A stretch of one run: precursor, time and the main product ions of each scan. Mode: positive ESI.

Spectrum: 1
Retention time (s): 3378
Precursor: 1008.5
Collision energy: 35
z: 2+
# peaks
1040.0 | 78
1041.7 | 128
1042.4 | 74
1139.2 | 80
1195.3 | 80
1457.0 | 258
1527.7 | 105
1608.6 | 77
1681.7 | 117
1882.5 | 482
1897.1 | 189
1923.8 | 709
1928.6 | 762
1940.0 | 87
1941.2 | 240
1946.6 | 127
1948.7 | 244
1960.1 | 143
1969.8 | 999
1970.8 | 203
1976.5 | 431
1978.4 | 753
1982.0 | 310
1982.9 | 159
1985.9 | 108
1988.6 | 93
1990.9 | 322
1997.6 | 613

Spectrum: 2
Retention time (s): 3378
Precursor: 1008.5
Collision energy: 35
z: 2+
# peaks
857.4 | 135
924.0 | 75
975.8 | 178
1067.1 | 85
1174.7 | 193
1753.4 | 130
1815.9 | 167
1836.3 | 119
1861.7 | 249
1870.0 | 128
1904.6 | 83
1923.1 | 102
1941.7 | 113
1942.4 | 154
1957.2 | 534
1959.3 | 86
1967.2 | 337
1968.3 | 97
1970.9 | 200
1974.7 | 741
1975.5 | 112
1978.1 | 158
1985.3 | 999
1988.2 | 106
1993.2 | 276
1997.5 | 265
1998.7 | 104
1999.4 | 270

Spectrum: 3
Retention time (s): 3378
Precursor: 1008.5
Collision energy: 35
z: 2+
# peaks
945.7 | 131
971.0 | 107
976.3 | 135
1117.3 | 171
1232.1 | 123
1298.2 | 103
1683.9 | 105
1767.5 | 316
1904.9 | 999
1909.0 | 304
1935.7 | 155
1952.7 | 129
1955.9 | 123
1958.4 | 256
1961.5 | 122
1966.8 | 164
1969.1 | 281
1970.6 | 247
1971.7 | 356
1977.6 | 104
1978.6 | 264
1981.2 | 481
1985.2 | 132
1990.5 | 359
1991.8 | 887
1996.5 | 141
1998.2 | 311
1999.9 | 173

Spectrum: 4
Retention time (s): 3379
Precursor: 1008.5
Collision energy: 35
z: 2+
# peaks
879.4 | 36
942.8 | 46
991.1 | 31
994.0 | 49
1459.9 | 40
1530.8 | 30
1899.2 | 85
1910.6 | 286
1921.4 | 999
1925.1 | 43
1928.5 | 36
1939.2 | 48
1947.2 | 44
1956.1 | 682
1957.2 | 102
1960.9 | 255
1968.8 | 417
1971.2 | 139
1973.1 | 30
1974.0 | 54
1981.8 | 52
1987.1 | 150
1989.6 | 223
1990.9 | 63
1994.3 | 84
1997.7 | 214
1998.4 | 30
1999.8 | 39

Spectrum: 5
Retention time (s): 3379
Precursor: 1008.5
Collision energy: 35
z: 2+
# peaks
942.3 | 151
1078.6 | 125
1456.8 | 221
1528.0 | 265
1772.0 | 191
1834.6 | 215
1875.2 | 251
1905.4 | 345
1926.7 | 735
1931.1 | 162
1934.4 | 775
1937.5 | 357
1949.5 | 119
1951.4 | 143
1957.1 | 290
1959.1 | 415
1965.4 | 172
1967.2 | 192
1970.3 | 877
1971.0 | 675
1975.4 | 229
1980.6 | 155
1981.4 | 448
1985.5 | 999
1986.9 | 570
1992.8 | 300
1996.1 | 307
2000.0 | 147

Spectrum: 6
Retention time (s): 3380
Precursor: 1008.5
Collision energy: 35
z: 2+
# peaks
1038.0 | 42
1080.9 | 38
1161.3 | 39
1227.3 | 41
1871.3 | 51
1883.4 | 84
1909.7 | 106
1917.1 | 77
1925.9 | 87
1934.6 | 60
1941.0 | 48
1946.9 | 104
1948.6 | 49
1957.7 | 48
1959.1 | 358
1965.3 | 364
1967.0 | 41
1970.5 | 272
1981.0 | 219
1983.3 | 246
1983.9 | 41
1985.9 | 391
1986.7 | 176
1991.0 | 318
1992.0 | 173
1995.6 | 999
1996.5 | 192
1999.4 | 239

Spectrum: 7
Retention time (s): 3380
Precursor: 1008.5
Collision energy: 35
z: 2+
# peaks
861.8 | 114
928.5 | 121
946.8 | 115
1656.9 | 101
1705.0 | 140
1827.1 | 999
1874.1 | 103
1882.1 | 103
1882.8 | 595
1899.8 | 296
1910.7 | 252
1934.0 | 167
1940.7 | 472
1947.8 | 859
1950.2 | 738
1952.4 | 717
1964.5 | 117
1969.5 | 154
1977.6 | 207
1979.1 | 412
1979.8 | 782
1981.1 | 485
1986.7 | 177
1989.4 | 119
1992.4 | 178
1995.0 | 254
1997.9 | 355
1999.2 | 100

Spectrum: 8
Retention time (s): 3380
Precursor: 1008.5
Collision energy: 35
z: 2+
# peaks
850.9 | 172
904.7 | 141
953.7 | 123
997.6 | 149
1042.1 | 226
1112.8 | 149
1117.1 | 251
1457.5 | 206
1458.2 | 134
1529.2 | 288
1800.1 | 183
1905.5 | 218
1907.5 | 603
1923.7 | 191
1926.6 | 831
1934.5 | 117
1946.0 | 159
1950.8 | 124
1964.3 | 999
1969.3 | 133
1970.7 | 167
1975.2 | 348
1979.8 | 552
1982.4 | 452
1985.9 | 644
1989.2 | 189
1990.8 | 160
1998.1 | 180

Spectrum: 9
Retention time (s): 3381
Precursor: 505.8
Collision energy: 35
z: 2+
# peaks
231.0 | 29
242.2 | 109
338.1 | 90
359.3 | 109
385.1 | 24
390.2 | 278
414.2 | 29
426.3 | 63
438.2 | 22
440.2 | 184
466.2 | 430
482.8 | 52
488.5 | 28
496.8 | 84
545.4 | 531
641.5 | 31
652.3 | 337
656.2 | 36
673.4 | 163
763.5 | 46
780.3 | 92
786.3 | 69
861.7 | 32
862.6 | 38
878.8 | 62
879.5 | 999
880.5 | 26

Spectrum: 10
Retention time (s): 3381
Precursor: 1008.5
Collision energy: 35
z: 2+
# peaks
718.4 | 110
780.3 | 115
1110.1 | 199
1131.5 | 163
1833.0 | 193
1899.5 | 107
1905.3 | 214
1906.7 | 191
1914.1 | 229
1918.9 | 295
1920.5 | 112
1927.9 | 341
1931.8 | 544
1937.2 | 115
1947.4 | 443
1954.3 | 273
1956.5 | 355
1957.4 | 459
1958.5 | 197
1971.6 | 999
1983.2 | 198
1985.7 | 185
1987.2 | 800
1991.1 | 509
1994.1 | 920
1995.2 | 163
1998.2 | 134
1999.0 | 401

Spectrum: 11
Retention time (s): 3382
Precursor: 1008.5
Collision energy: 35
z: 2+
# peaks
929.0 | 52
962.7 | 40
968.3 | 81
979.2 | 49
1071.1 | 31
1238.6 | 35
1250.6 | 60
1715.7 | 38
1873.6 | 49
1888.5 | 215
1894.0 | 106
1901.3 | 120
1902.0 | 34
1914.6 | 34
1920.9 | 81
1928.2 | 84
1955.9 | 287
1960.3 | 92
1961.8 | 230
1968.4 | 999
1969.7 | 86
1971.8 | 46
1974.2 | 62
1983.9 | 41
1988.9 | 69
1990.1 | 59
1991.7 | 42
1993.8 | 45

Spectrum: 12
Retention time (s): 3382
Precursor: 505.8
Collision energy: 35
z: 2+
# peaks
205.0 | 34
242.1 | 33
338.1 | 60
359.2 | 91
390.2 | 261
414.2 | 27
426.2 | 43
438.2 | 24
440.3 | 209
466.3 | 387
482.8 | 72
496.9 | 37
527.3 | 48
545.4 | 536
652.4 | 242
655.1 | 49
656.2 | 58
673.4 | 179
780.4 | 135
786.5 | 21
862.5 | 28
879.4 | 999

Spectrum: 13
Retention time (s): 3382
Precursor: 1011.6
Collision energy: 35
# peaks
338.1 | 458
433.8 | 374
583.5 | 176
698.9 | 245
729.5 | 434
791.7 | 380
814.3 | 372
828.2 | 999
835.2 | 587
840.5 | 292
865.6 | 193
887.2 | 516
890.0 | 793
898.7 | 667
944.7 | 601
945.5 | 667
946.7 | 244
947.9 | 419
949.6 | 496
953.6 | 231
954.2 | 321
961.7 | 202
967.7 | 230
987.9 | 512
992.5 | 796
996.1 | 614
999.1 | 597
999.8 | 176

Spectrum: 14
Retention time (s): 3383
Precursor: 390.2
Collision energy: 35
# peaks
146.1 | 30
187.9 | 268
205.0 | 999
259.2 | 67
351.9 | 37
354.1 | 37
371.5 | 21
372.3 | 92

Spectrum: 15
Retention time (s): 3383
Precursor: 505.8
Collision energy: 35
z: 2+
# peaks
231.2 | 51
242.2 | 47
315.3 | 21
338.1 | 72
341.4 | 24
359.1 | 79
390.1 | 362
393.8 | 38
414.3 | 21
426.4 | 42
438.3 | 30
440.2 | 94
466.3 | 417
482.9 | 38
488.3 | 37
496.8 | 75
527.3 | 36
545.4 | 649
546.9 | 32
652.4 | 256
655.6 | 45
656.5 | 34
673.4 | 193
780.4 | 132
786.4 | 56
862.4 | 28
878.9 | 35
879.5 | 999

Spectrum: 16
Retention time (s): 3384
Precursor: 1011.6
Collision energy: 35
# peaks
423.8 | 107
530.7 | 825
629.5 | 167
773.5 | 449
781.5 | 155
799.5 | 177
854.4 | 618
879.5 | 265
897.4 | 99
911.2 | 738
914.5 | 186
916.1 | 961
919.1 | 698
923.8 | 619
925.4 | 326
931.9 | 212
952.6 | 374
953.3 | 288
962.5 | 460
970.2 | 443
971.5 | 158
984.0 | 118
986.0 | 223
987.2 | 598
988.6 | 999
991.7 | 833
996.1 | 339
1004.1 | 385

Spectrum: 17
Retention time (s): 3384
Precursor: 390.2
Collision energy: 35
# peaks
188.0 | 228
205.0 | 999
259.1 | 82
352.1 | 44
354.0 | 26
371.9 | 117

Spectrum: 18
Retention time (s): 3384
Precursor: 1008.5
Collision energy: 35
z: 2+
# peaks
963.3 | 64
1529.8 | 59
1774.0 | 66
1871.4 | 97
1893.3 | 156
1906.2 | 123
1911.4 | 116
1918.9 | 60
1922.7 | 127
1926.4 | 162
1929.4 | 103
1931.5 | 218
1946.4 | 61
1949.2 | 361
1958.9 | 213
1972.9 | 80
1976.3 | 157
1978.5 | 147
1979.7 | 245
1981.6 | 126
1983.4 | 999
1984.8 | 95
1985.7 | 63
1990.3 | 145
1993.4 | 222
1996.2 | 202
1997.2 | 95
1999.7 | 56

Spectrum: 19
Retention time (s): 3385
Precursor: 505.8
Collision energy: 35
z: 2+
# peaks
231.0 | 35
338.2 | 140
359.3 | 76
384.7 | 25
391.1 | 45
426.3 | 75
431.8 | 34
440.3 | 265
466.2 | 322
467.2 | 73
482.8 | 29
488.2 | 55
489.0 | 37
496.8 | 72
527.2 | 33
541.7 | 25
545.4 | 523
546.5 | 95
652.4 | 205
653.3 | 49
673.3 | 90
673.9 | 24
674.5 | 30
769.5 | 33
780.4 | 201
781.3 | 25
879.4 | 999
880.4 | 291

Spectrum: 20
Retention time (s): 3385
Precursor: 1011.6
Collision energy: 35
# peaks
401.8 | 169
428.2 | 61
517.7 | 300
604.5 | 69
626.7 | 38
684.1 | 256
726.6 | 75
742.2 | 60
781.4 | 56
787.2 | 137
825.6 | 87
880.5 | 774
885.5 | 180
914.4 | 102
944.6 | 232
953.6 | 939
962.2 | 408
965.8 | 386
968.7 | 837
970.5 | 999
971.6 | 558
974.6 | 441
978.3 | 185
983.9 | 146
995.2 | 550
999.5 | 483

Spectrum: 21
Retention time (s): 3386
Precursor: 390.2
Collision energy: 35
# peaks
188.0 | 295
205.1 | 999
259.1 | 100
372.3 | 69

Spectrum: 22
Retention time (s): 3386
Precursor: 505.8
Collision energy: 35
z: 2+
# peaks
242.1 | 43
338.2 | 79
359.2 | 111
394.0 | 23
414.2 | 22
426.4 | 79
438.2 | 22
440.3 | 191
466.2 | 386
467.3 | 61
482.7 | 36
488.3 | 35
496.8 | 131
527.1 | 47
528.3 | 36
545.3 | 538
546.2 | 109
652.4 | 250
653.4 | 36
655.3 | 23
656.3 | 28
673.4 | 151
674.4 | 23
780.3 | 95
781.4 | 37
786.4 | 31
879.4 | 999
880.5 | 257

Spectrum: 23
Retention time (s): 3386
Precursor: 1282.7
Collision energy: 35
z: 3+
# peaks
1032.6 | 649
1033.7 | 155
1116.3 | 184
1181.3 | 116
1264.6 | 120
1398.8 | 137
1407.4 | 680
1512.8 | 141
1675.8 | 106
1697.1 | 128
1926.8 | 140
1939.2 | 401
1943.6 | 101
1948.1 | 166
1949.7 | 107
1951.0 | 215
1960.1 | 138
1966.7 | 139
1967.9 | 151
1969.1 | 515
1971.0 | 175
1975.8 | 466
1976.7 | 167
1981.0 | 387
1992.0 | 252
1993.2 | 203
1997.3 | 999
1998.2 | 274

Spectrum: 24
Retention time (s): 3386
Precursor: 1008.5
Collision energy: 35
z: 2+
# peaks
912.7 | 101
921.9 | 166
960.6 | 103
1116.5 | 145
1117.2 | 101
1118.2 | 104
1139.2 | 195
1856.5 | 114
1878.8 | 196
1888.3 | 123
1891.8 | 449
1900.8 | 98
1925.0 | 179
1947.9 | 269
1953.6 | 531
1957.7 | 146
1962.0 | 117
1963.8 | 123
1975.1 | 308
1976.8 | 999
1977.7 | 700
1981.6 | 190
1987.1 | 888
1991.7 | 132
1993.5 | 337
1995.2 | 295
1996.5 | 271
1997.7 | 117

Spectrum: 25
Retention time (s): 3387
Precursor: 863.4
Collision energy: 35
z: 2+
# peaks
313.2 | 194
383.3 | 117
460.6 | 101
472.0 | 93
662.0 | 227
700.3 | 197
746.9 | 170
763.5 | 374
765.3 | 164
827.6 | 144
834.7 | 130
841.3 | 260
845.8 | 377
854.2 | 195
855.0 | 458
897.2 | 999
909.5 | 199
937.5 | 493
938.9 | 632
939.8 | 137
945.3 | 825
946.9 | 190
1017.5 | 103
1071.4 | 321
1136.1 | 384
1475.9 | 107
1644.2 | 109
1676.0 | 369

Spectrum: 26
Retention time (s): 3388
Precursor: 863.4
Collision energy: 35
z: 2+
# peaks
326.2 | 132
336.2 | 82
523.5 | 193
544.3 | 114
641.5 | 330
689.5 | 869
715.7 | 106
718.4 | 87
734.0 | 181
735.4 | 345
764.4 | 154
775.9 | 95
797.2 | 84
820.8 | 92
828.6 | 123
829.6 | 108
832.6 | 154
836.4 | 615
845.4 | 99
846.4 | 241
847.7 | 90
851.5 | 999
912.7 | 374
981.1 | 252
1087.0 | 165
1190.6 | 422
1497.6 | 247
1665.1 | 128

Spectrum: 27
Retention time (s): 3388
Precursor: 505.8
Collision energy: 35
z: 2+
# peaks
231.3 | 33
242.1 | 33
338.1 | 71
341.3 | 21
359.3 | 140
414.3 | 25
426.2 | 68
440.3 | 264
466.2 | 379
467.3 | 47
482.9 | 34
488.1 | 28
488.8 | 22
496.8 | 93
527.4 | 34
545.3 | 599
546.4 | 135
652.3 | 265
653.4 | 46
655.4 | 31
656.3 | 22
673.4 | 168
674.3 | 43
780.3 | 130
781.4 | 45
786.4 | 58
879.5 | 999
880.4 | 222

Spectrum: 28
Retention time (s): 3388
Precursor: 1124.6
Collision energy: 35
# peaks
386.2 | 39
455.0 | 92
536.4 | 110
543.3 | 187
589.5 | 77
604.5 | 290
627.1 | 97
827.7 | 269
879.0 | 92
880.5 | 151
908.9 | 243
964.5 | 213
974.2 | 62
981.6 | 93
991.9 | 261
1010.4 | 108
1019.3 | 467
1049.1 | 104
1052.6 | 174
1057.8 | 128
1063.2 | 999
1079.5 | 104
1085.3 | 76
1104.6 | 310
1107.1 | 95
1108.0 | 240
1110.9 | 255
1115.0 | 151

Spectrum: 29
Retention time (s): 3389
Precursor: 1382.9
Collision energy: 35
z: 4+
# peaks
1421.6 | 26
1461.9 | 29
1692.0 | 25
1906.7 | 116
1916.0 | 20
1937.0 | 23
1938.5 | 49
1939.7 | 34
1946.1 | 291
1960.1 | 47
1976.3 | 38
1982.5 | 46
1983.4 | 26
1984.8 | 24
1985.4 | 999
1988.1 | 94
1991.3 | 26
1993.2 | 33

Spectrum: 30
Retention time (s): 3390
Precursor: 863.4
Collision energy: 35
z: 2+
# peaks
553.4 | 195
561.8 | 170
623.3 | 304
669.5 | 193
673.5 | 255
689.5 | 448
717.5 | 347
735.4 | 176
767.7 | 227
803.7 | 229
817.5 | 410
831.5 | 169
836.7 | 284
842.1 | 406
846.9 | 999
897.8 | 268
908.6 | 328
911.8 | 194
914.4 | 226
922.1 | 218
924.5 | 386
934.1 | 172
964.6 | 353
998.1 | 452
1018.4 | 594
1178.9 | 389
1277.2 | 239
1497.7 | 482

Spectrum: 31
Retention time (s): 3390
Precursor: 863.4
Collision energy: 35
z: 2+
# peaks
294.7 | 190
317.6 | 172
348.3 | 186
544.6 | 326
547.5 | 453
594.6 | 153
619.6 | 371
649.5 | 339
679.5 | 240
704.5 | 164
747.6 | 347
751.0 | 117
763.6 | 300
788.4 | 354
791.6 | 151
830.7 | 999
840.2 | 737
844.2 | 95
845.9 | 274
924.3 | 159
995.9 | 262
1016.8 | 279
1103.2 | 427
1152.5 | 148
1497.7 | 230
1641.9 | 161
1676.5 | 235
1723.4 | 72

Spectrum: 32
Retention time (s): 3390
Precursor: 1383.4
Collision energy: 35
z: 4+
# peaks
1880.0 | 20
1899.6 | 72
1902.6 | 30
1936.7 | 27
1965.3 | 54
1977.7 | 999
1979.8 | 43
1981.6 | 28
1984.2 | 80
1988.9 | 27
1990.5 | 233
1991.9 | 542
1992.9 | 115
1996.5 | 64

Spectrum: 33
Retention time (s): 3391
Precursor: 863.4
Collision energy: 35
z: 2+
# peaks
477.3 | 31
547.0 | 34
574.1 | 117
689.5 | 53
690.4 | 57
699.8 | 57
717.8 | 38
736.7 | 45
750.3 | 65
781.4 | 61
817.6 | 41
822.6 | 29
924.4 | 33
956.9 | 28
969.5 | 30
979.0 | 81
1012.7 | 65
1152.4 | 73
1153.4 | 345
1177.1 | 30
1189.8 | 31
1273.7 | 37
1280.0 | 27
1497.2 | 62
1498.6 | 999
1499.5 | 30
1579.1 | 31
1714.4 | 58

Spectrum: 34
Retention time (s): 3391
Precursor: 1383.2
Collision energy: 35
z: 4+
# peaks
1253.8 | 57
1353.7 | 43
1884.7 | 50
1895.4 | 56
1914.0 | 80
1915.2 | 171
1918.8 | 137
1925.8 | 38
1928.7 | 53
1949.2 | 258
1950.7 | 999
1955.5 | 38
1956.2 | 160
1958.9 | 47
1962.0 | 109
1965.3 | 59
1973.9 | 192
1975.7 | 47
1977.1 | 91
1977.7 | 505
1982.6 | 45
1985.2 | 95
1988.3 | 150
1990.2 | 49
1992.1 | 92
1993.5 | 153
1997.9 | 111
1999.9 | 51

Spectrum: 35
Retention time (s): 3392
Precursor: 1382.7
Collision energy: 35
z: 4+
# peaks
1339.8 | 57
1823.6 | 85
1832.8 | 92
1883.6 | 153
1888.4 | 75
1900.0 | 139
1905.9 | 54
1926.9 | 77
1928.3 | 140
1941.2 | 715
1952.7 | 284
1954.6 | 89
1957.8 | 75
1963.3 | 999
1964.1 | 494
1967.6 | 107
1969.7 | 276
1972.3 | 126
1974.9 | 93
1978.2 | 235
1979.3 | 56
1983.9 | 458
1985.5 | 659
1987.9 | 361
1988.9 | 56
1993.1 | 115
1994.4 | 413
1999.4 | 193

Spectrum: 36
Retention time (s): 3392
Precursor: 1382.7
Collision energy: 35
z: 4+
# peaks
1259.2 | 32
1517.9 | 29
1566.4 | 52
1878.7 | 32
1900.9 | 432
1904.3 | 132
1906.3 | 124
1916.1 | 51
1916.9 | 98
1926.3 | 124
1929.4 | 159
1933.8 | 778
1935.4 | 96
1948.5 | 80
1954.6 | 999
1955.9 | 44
1960.1 | 62
1961.2 | 52
1963.9 | 146
1969.7 | 33
1972.3 | 54
1976.7 | 28
1978.5 | 219
1986.0 | 120
1986.6 | 74
1990.0 | 137
1995.0 | 36
1998.6 | 30

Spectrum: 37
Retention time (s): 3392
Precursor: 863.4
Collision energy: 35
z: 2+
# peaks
252.4 | 85
455.7 | 69
480.3 | 115
486.5 | 173
541.3 | 282
580.5 | 115
679.0 | 83
689.4 | 169
712.7 | 78
735.7 | 74
753.1 | 64
754.2 | 150
767.6 | 178
801.5 | 104
809.7 | 95
810.8 | 72
825.8 | 97
845.6 | 101
880.8 | 108
896.8 | 999
910.0 | 85
946.4 | 490
1025.6 | 862
1117.8 | 197
1317.8 | 165
1346.3 | 160
1711.4 | 75
1713.5 | 271

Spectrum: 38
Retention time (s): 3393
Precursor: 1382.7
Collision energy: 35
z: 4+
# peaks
1366.9 | 25
1823.1 | 26
1836.6 | 44
1857.6 | 39
1865.8 | 21
1883.5 | 36
1884.7 | 28
1888.0 | 199
1918.5 | 24
1935.9 | 29
1938.3 | 77
1943.7 | 164
1946.9 | 394
1960.9 | 21
1964.2 | 22
1967.6 | 21
1972.2 | 23
1977.6 | 32
1978.9 | 192
1979.7 | 49
1982.0 | 209
1983.2 | 29
1984.5 | 25
1985.3 | 217
1986.4 | 37
1989.4 | 999
1991.4 | 278

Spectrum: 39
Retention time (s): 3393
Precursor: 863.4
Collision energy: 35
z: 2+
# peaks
350.3 | 173
454.1 | 107
524.4 | 118
556.2 | 219
603.0 | 105
604.1 | 122
641.9 | 72
666.3 | 138
689.5 | 999
691.6 | 123
717.5 | 145
735.7 | 450
742.2 | 85
766.6 | 173
781.6 | 173
788.5 | 177
819.5 | 117
836.8 | 748
840.8 | 411
845.5 | 143
846.4 | 500
847.4 | 370
863.7 | 66
877.1 | 224
1134.7 | 128
1598.8 | 79
1698.2 | 77
1721.1 | 89

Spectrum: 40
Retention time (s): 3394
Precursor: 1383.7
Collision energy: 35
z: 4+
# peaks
1365.7 | 66
1800.0 | 46
1860.6 | 56
1875.6 | 70
1894.0 | 51
1910.6 | 216
1917.9 | 59
1936.5 | 80
1941.5 | 76
1942.4 | 97
1943.7 | 88
1945.3 | 192
1946.4 | 119
1951.2 | 65
1956.0 | 275
1959.3 | 50
1961.2 | 221
1971.0 | 626
1976.3 | 61
1978.5 | 192
1980.1 | 542
1984.4 | 62
1985.8 | 50
1986.6 | 999
1988.0 | 94
1989.8 | 619
1993.1 | 79
1996.7 | 405

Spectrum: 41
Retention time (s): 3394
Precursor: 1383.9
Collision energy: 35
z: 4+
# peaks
1320.8 | 97
1523.4 | 58
1882.4 | 57
1883.4 | 52
1904.0 | 55
1921.3 | 628
1925.7 | 124
1931.1 | 87
1941.0 | 84
1946.4 | 57
1949.0 | 56
1951.5 | 98
1956.8 | 58
1964.7 | 447
1970.3 | 199
1971.8 | 116
1973.0 | 71
1974.4 | 671
1975.5 | 510
1981.6 | 167
1984.1 | 265
1985.7 | 180
1988.8 | 131
1989.8 | 475
1995.2 | 220
1997.0 | 999
1998.3 | 53
2000.0 | 270

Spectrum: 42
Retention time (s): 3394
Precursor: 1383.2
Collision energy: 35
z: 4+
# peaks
1092.9 | 43
1312.3 | 54
1339.8 | 63
1343.4 | 57
1365.3 | 87
1366.3 | 88
1789.9 | 37
1831.3 | 39
1882.0 | 35
1890.1 | 156
1902.9 | 93
1903.8 | 270
1936.9 | 135
1939.1 | 328
1942.6 | 56
1954.6 | 102
1968.1 | 714
1969.9 | 128
1972.8 | 113
1973.8 | 35
1975.4 | 98
1976.8 | 35
1982.7 | 62
1991.0 | 999
1996.2 | 282
1997.9 | 280
1999.0 | 92
1999.7 | 436

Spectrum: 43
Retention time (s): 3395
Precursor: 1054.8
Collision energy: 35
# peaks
453.6 | 245
510.8 | 204
528.3 | 346
559.5 | 538
642.3 | 371
700.6 | 123
792.7 | 552
807.5 | 210
833.8 | 331
857.0 | 147
861.5 | 550
868.6 | 450
889.8 | 203
896.6 | 211
907.1 | 124
907.7 | 195
937.5 | 326
939.0 | 493
947.9 | 999
957.7 | 318
982.0 | 123
987.2 | 638
996.3 | 141
1005.7 | 221
1007.7 | 380
1026.7 | 245
1034.6 | 517
1037.5 | 290

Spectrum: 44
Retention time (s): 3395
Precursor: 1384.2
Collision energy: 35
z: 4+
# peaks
1423.3 | 182
1727.7 | 70
1864.4 | 209
1886.9 | 115
1894.8 | 186
1900.3 | 240
1930.2 | 98
1931.7 | 296
1945.3 | 272
1946.2 | 84
1949.4 | 529
1950.8 | 157
1951.9 | 774
1955.1 | 71
1963.3 | 162
1964.2 | 102
1966.8 | 630
1972.6 | 75
1976.3 | 228
1979.6 | 98
1983.6 | 105
1986.4 | 343
1988.4 | 999
1989.8 | 119
1994.9 | 67
1995.7 | 175
1998.9 | 97
1999.6 | 589

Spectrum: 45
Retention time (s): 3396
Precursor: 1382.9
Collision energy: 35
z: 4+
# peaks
1339.8 | 122
1357.3 | 142
1483.4 | 127
1561.1 | 116
1793.1 | 121
1830.6 | 512
1862.1 | 115
1887.3 | 183
1890.9 | 999
1919.7 | 205
1945.5 | 139
1947.5 | 143
1955.1 | 94
1959.2 | 127
1968.0 | 85
1969.5 | 357
1972.7 | 476
1973.5 | 167
1974.5 | 146
1977.0 | 185
1978.0 | 564
1979.3 | 210
1980.4 | 333
1981.1 | 162
1982.1 | 192
1987.9 | 159
1988.9 | 93
1997.2 | 144

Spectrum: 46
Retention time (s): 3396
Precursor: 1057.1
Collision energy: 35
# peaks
365.5 | 175
493.3 | 326
518.2 | 157
530.4 | 40
583.4 | 645
621.5 | 212
624.3 | 169
680.6 | 573
746.1 | 223
758.7 | 295
809.5 | 70
856.8 | 215
862.9 | 70
880.5 | 170
891.7 | 108
908.6 | 999
909.5 | 273
955.9 | 478
957.9 | 353
992.6 | 428
1020.1 | 357
1037.9 | 182
1039.9 | 327
1043.3 | 289
1057.1 | 66

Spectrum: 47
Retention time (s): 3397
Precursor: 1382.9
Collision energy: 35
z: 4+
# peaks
1206.0 | 42
1340.0 | 59
1431.1 | 64
1460.4 | 36
1533.5 | 46
1801.8 | 82
1822.0 | 112
1901.9 | 116
1908.2 | 38
1922.7 | 57
1929.5 | 50
1936.1 | 82
1945.6 | 78
1949.1 | 409
1952.9 | 999
1962.9 | 76
1963.8 | 74
1970.2 | 258
1976.1 | 660
1981.3 | 39
1984.8 | 53
1986.2 | 47
1988.7 | 73
1990.1 | 70
1992.4 | 547
1994.1 | 192
1995.0 | 214
1999.1 | 492

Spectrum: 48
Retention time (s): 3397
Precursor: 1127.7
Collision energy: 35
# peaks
389.2 | 26
576.7 | 57
655.0 | 92
677.4 | 26
820.7 | 104
830.7 | 196
902.2 | 386
921.7 | 108
973.0 | 132
990.6 | 46
1010.6 | 89
1012.2 | 246
1014.7 | 49
1017.4 | 912
1025.1 | 999
1031.4 | 195
1067.4 | 634
1070.2 | 437
1073.3 | 223
1076.3 | 96

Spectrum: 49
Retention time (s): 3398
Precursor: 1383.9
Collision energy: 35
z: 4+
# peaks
833.8 | 27
1340.0 | 36
1367.7 | 34
1520.5 | 28
1898.8 | 75
1917.2 | 282
1921.6 | 135
1935.1 | 154
1938.8 | 28
1945.8 | 76
1948.7 | 999
1956.0 | 41
1957.9 | 29
1963.0 | 54
1966.6 | 21
1968.1 | 54
1972.5 | 68
1978.6 | 221
1979.2 | 58
1981.0 | 131
1982.3 | 498
1983.2 | 416
1986.1 | 25
1991.7 | 52
1993.1 | 217
1996.1 | 38
1998.6 | 86

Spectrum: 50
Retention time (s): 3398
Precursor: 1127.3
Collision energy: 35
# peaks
327.6 | 130
354.1 | 315
585.8 | 287
605.9 | 74
698.3 | 231
767.3 | 152
828.1 | 102
882.4 | 372
887.2 | 410
897.6 | 114
903.0 | 395
907.8 | 63
929.0 | 52
979.7 | 80
1071.1 | 130
1084.7 | 109
1101.4 | 999
1104.8 | 467
1105.6 | 348
1107.5 | 464
1109.8 | 751
1114.1 | 790

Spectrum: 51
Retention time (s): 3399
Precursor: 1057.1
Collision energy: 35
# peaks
401.0 | 83
434.3 | 61
452.9 | 135
472.2 | 46
475.4 | 140
550.3 | 85
583.5 | 260
585.9 | 51
676.4 | 91
682.8 | 322
742.5 | 103
832.4 | 217
866.2 | 66
908.1 | 292
908.9 | 140
909.7 | 362
953.6 | 206
961.1 | 268
966.7 | 240
970.7 | 146
974.4 | 191
980.9 | 366
991.5 | 448
1012.6 | 105
1013.9 | 326
1033.6 | 999
1039.9 | 265
1043.0 | 459

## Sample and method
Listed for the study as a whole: food metagenome, blank sample
Acquired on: LTQ-FT (Thermo Fisher Scientific)
Sample: food: Cheese (Parmesan); organism: food metagenome
Title: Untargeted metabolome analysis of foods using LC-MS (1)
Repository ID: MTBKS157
